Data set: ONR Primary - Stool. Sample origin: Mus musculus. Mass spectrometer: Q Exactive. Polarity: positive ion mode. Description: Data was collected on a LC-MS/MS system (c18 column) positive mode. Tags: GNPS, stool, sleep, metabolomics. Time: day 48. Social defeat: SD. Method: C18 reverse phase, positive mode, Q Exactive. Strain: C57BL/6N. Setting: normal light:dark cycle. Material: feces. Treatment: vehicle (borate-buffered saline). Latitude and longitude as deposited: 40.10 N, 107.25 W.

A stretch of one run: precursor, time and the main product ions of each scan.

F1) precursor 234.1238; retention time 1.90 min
No.	mass/charge	relative abundance
1	64.9107	6
2	147.9968	8
3	156.1386	14
4	174.1488	15
5	234.1241	100

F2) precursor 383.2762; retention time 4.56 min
No.	mass/charge	relative abundance
1	165.1837	8
2	167.0461	8
3	216.1143	8
4	383.2764	100

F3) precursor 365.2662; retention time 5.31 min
No.	mass/charge	relative abundance
1	70.6385	5
2	75.1841	5
3	365.2676	100

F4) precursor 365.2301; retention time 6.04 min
No.	mass/charge	relative abundance
1	86.0965	15
2	112.0000	8
3	243.2440	8
4	365.2305	100

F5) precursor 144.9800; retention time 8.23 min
No.	mass/charge	relative abundance
1	62.9294	21
2	103.9555	15
3	121.9661	100
4	144.9821	3

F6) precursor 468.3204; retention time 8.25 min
No.	mass/charge	relative abundance
1	91.9133	6
2	181.7910	7
3	319.2601	25
4	394.4157	7
5	468.3224	100

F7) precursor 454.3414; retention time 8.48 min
No.	mass/charge	relative abundance
1	172.0496	16
2	247.8721	3
3	250.2024	3
4	305.2805	6
5	454.3423	100

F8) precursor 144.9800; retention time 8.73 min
No.	mass/charge	relative abundance
1	62.9295	19
2	103.9555	14
3	121.9661	100
4	144.9821	3

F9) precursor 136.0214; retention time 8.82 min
No.	mass/charge	relative abundance
1	70.9420	2
2	94.8998	9
3	96.0682	2
4	109.0762	11
5	136.0215	100

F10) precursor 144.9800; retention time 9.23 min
No.	mass/charge	relative abundance
1	62.9295	19
2	103.9556	13
3	121.9662	100
4	144.9822	4

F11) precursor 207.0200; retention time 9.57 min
No.	mass/charge	relative abundance
1	89.0490	6
2	115.9640	100
3	133.9746	29
4	165.1137	14

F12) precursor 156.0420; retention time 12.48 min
No.	mass/charge	relative abundance
1	72.9373	50
2	74.0967	8
3	83.9295	7
4	84.9376	5
5	90.9479	7
6	96.9375	7
7	113.9637	33
8	114.9665	9
9	115.9641	8
10	119.9505	6
11	130.0625	6
12	131.9740	28
13	132.9585	9
14	142.9671	8
15	150.9695	6
16	156.0420	100
